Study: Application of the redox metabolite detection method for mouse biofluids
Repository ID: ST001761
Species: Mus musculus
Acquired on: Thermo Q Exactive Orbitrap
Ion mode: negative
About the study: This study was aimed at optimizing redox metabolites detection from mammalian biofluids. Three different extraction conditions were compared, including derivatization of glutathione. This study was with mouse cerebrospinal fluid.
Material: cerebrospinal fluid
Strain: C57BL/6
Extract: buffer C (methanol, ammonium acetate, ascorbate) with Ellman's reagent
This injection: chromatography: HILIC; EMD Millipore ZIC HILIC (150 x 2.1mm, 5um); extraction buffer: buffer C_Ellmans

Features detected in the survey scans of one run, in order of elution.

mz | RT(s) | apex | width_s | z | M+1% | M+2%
349.043 | 639 | 7.2e4 | 11 | - | - | -
201.005 | 639 | 7.0e4 | 24 | - | - | -
321.986 | 639 | 6.3e4 | 4 | - | - | -
193.036 | 639 | 6.1e4 | 22 | - | - | -
243.063 | 639 | 6.0e4 | 10 | - | - | -
134.048 | 639 | 5.8e4 | 15 | - | - | -
137.967 | 639 | 5.5e4 | 18 | - | - | -
325.999 | 639 | 5.2e4 | 15 | - | - | -
173.010 | 641 | 9.8e5 | 39 | - | - | -
365.038 | 641 | 3.5e5 | 17 | 1 | 16 | -
197.995 | 641 | 2.0e5 | 9 | - | - | -
78.959 | 641 | 8.3e4 | 44 | - | - | -
168.031 | 641 | 6.0e4 | 33 | - | - | -
198.004 | 641 | 5.2e4 | 15 | - | - | -
96.970 | 643 | 5.3e5 | 31 | - | - | -
76.970 | 643 | 2.8e5 | 224 | - | - | -
144.112 | 643 | 6.5e4 | 209 | - | - | -
152.990 | 645 | 1.1e6 | 9 | - | - | -
138.987 | 645 | 8.1e5 | 9 | - | - | -
571.002 | 645 | 7.5e5 | 4 | 1 | 24 | -
260.994 | 645 | 7.0e5 | 4 | 1 | 15 | -
391.035 | 645 | 6.3e5 | 4 | 1 | 12 | -
229.988 | 645 | 5.7e5 | 4 | - | - | -
276.989 | 645 | 4.6e5 | 4 | - | - | -
321.987 | 645 | 4.2e5 | 4 | - | - | -
364.994 | 645 | 3.1e5 | 4 | 1 | 33 | -
350.978 | 645 | 3.0e5 | 4 | - | - | -
110.992 | 645 | 2.9e5 | 9 | - | - | -
375.041 | 645 | 2.8e5 | 4 | - | - | -
359.045 | 645 | 2.7e5 | 7 | - | - | -
362.996 | 645 | 2.2e5 | 5 | - | - | -
416.950 | 645 | 2.2e5 | 4 | - | - | -
351.060 | 645 | 2.1e5 | 4 | - | - | -
275.015 | 645 | 1.9e5 | 4 | - | - | -
279.000 | 645 | 1.2e5 | 4 | - | - | -
410.963 | 645 | 1.2e5 | 4 | - | - | -
393.052 | 645 | 9.6e4 | 7 | - | - | -
374.044 | 645 | 8.9e4 | 9 | - | - | -
365.977 | 645 | 8.9e4 | 4 | - | - | -
381.972 | 645 | 8.7e4 | 4 | - | - | -
492.945 | 645 | 8.2e4 | 5 | - | - | -
409.046 | 645 | 8.1e4 | 4 | - | - | -
586.997 | 645 | 7.5e4 | 4 | - | - | -
174.013 | 645 | 7.0e4 | 39 | - | - | -
361.024 | 645 | 5.8e4 | 11 | - | - | -
292.966 | 645 | 5.7e4 | 9 | - | - | -
245.973 | 645 | 5.6e4 | 3 | - | - | -
226.019 | 645 | 5.6e4 | 4 | - | - | -
141.093 | 645 | 5.5e4 | 22 | - | - | -
261.950 | 647 | 6.0e5 | 19 | 1 | 14 | -
105.020 | 648 | 5.8e5 | 24 | - | - | -
348.957 | 648 | 8.2e4 | 20 | - | - | -
549.971 | 648 | 6.9e4 | 28 | - | - | -
136.034 | 650 | 6.7e5 | 9 | 1 | 18 | -
581.961 | 650 | 7.0e4 | 21 | - | - | -
263.945 | 650 | 6.2e4 | 15 | - | - | -
166.055 | 650 | 6.0e4 | 26 | - | - | -
389.019 | 650 | 5.8e4 | 13 | - | - | -
289.984 | 650 | 5.3e4 | 17 | - | - | -
91.022 | 652 | 8.7e5 | 11 | - | - | -
111.009 | 652 | 8.2e5 | 11 | - | - | -
179.057 | 652 | 8.1e5 | 20 | 1 | 7 | -
101.025 | 652 | 3.6e5 | 26 | - | - | -
407.029 | 652 | 3.6e5 | 12 | 1 | 11 | 5
129.092 | 652 | 1.5e5 | 295 | - | - | -
390.038 | 652 | 1.1e5 | 5 | - | - | -
116.983 | 652 | 8.3e4 | 20 | - | - | -
406.033 | 652 | 8.1e4 | 12 | - | - | -
474.966 | 652 | 5.8e4 | 10 | - | - | -
351.039 | 652 | 5.2e4 | 11 | - | - | -
425.041 | 653 | 1.2e5 | 10 | 1 | 11 | -
480.985 | 653 | 7.8e4 | 17 | - | - | -
393.014 | 653 | 7.1e4 | 10 | - | - | -
422.028 | 654 | 5.0e5 | 9 | - | - | -
437.021 | 654 | 2.6e5 | 12 | 1 | 16 | -
157.012 | 654 | 2.4e5 | 24 | - | - | -
80.966 | 654 | 1.7e5 | 44 | - | - | -
459.003 | 654 | 1.5e5 | 14 | 1 | 17 | -
310.990 | 654 | 1.0e5 | 15 | - | - | -
326.975 | 654 | 8.7e4 | 16 | - | - | -
168.013 | 654 | 5.7e4 | 169 | - | - | -
388.968 | 654 | 5.2e4 | 11 | - | - | -
368.010 | 656 | 9.1e5 | 16 | 1 | 13 | 5
228.997 | 656 | 4.6e5 | 21 | 1 | 8 | -
117.020 | 656 | 2.4e5 | 46 | - | - | -
365.085 | 656 | 1.9e5 | 19 | 1 | 12 | -
96.978 | 656 | 1.1e5 | 28 | - | - | -
159.030 | 656 | 1.1e5 | 20 | - | - | -
379.967 | 656 | 9.2e4 | 25 | - | - | -
206.989 | 656 | 9.2e4 | 28 | - | - | -
161.046 | 656 | 7.5e4 | 28 | - | - | -
135.034 | 656 | 7.0e4 | 13 | - | - | -
576.033 | 656 | 6.3e4 | 11 | - | - | -
109.041 | 656 | 4.9e4 | 140 | - | - | -
602.990 | 658 | 1.0e5 | 11 | - | - | -
135.972 | 659 | 8.2e5 | 28 | - | - | -
157.124 | 659 | 6.4e5 | 46 | - | - | -
143.108 | 659 | 6.2e5 | 35 | - | - | -
546.989 | 659 | 3.6e5 | 24 | 1 | 23 | 8
372.005 | 659 | 3.5e5 | 19 | 1 | 13 | 7
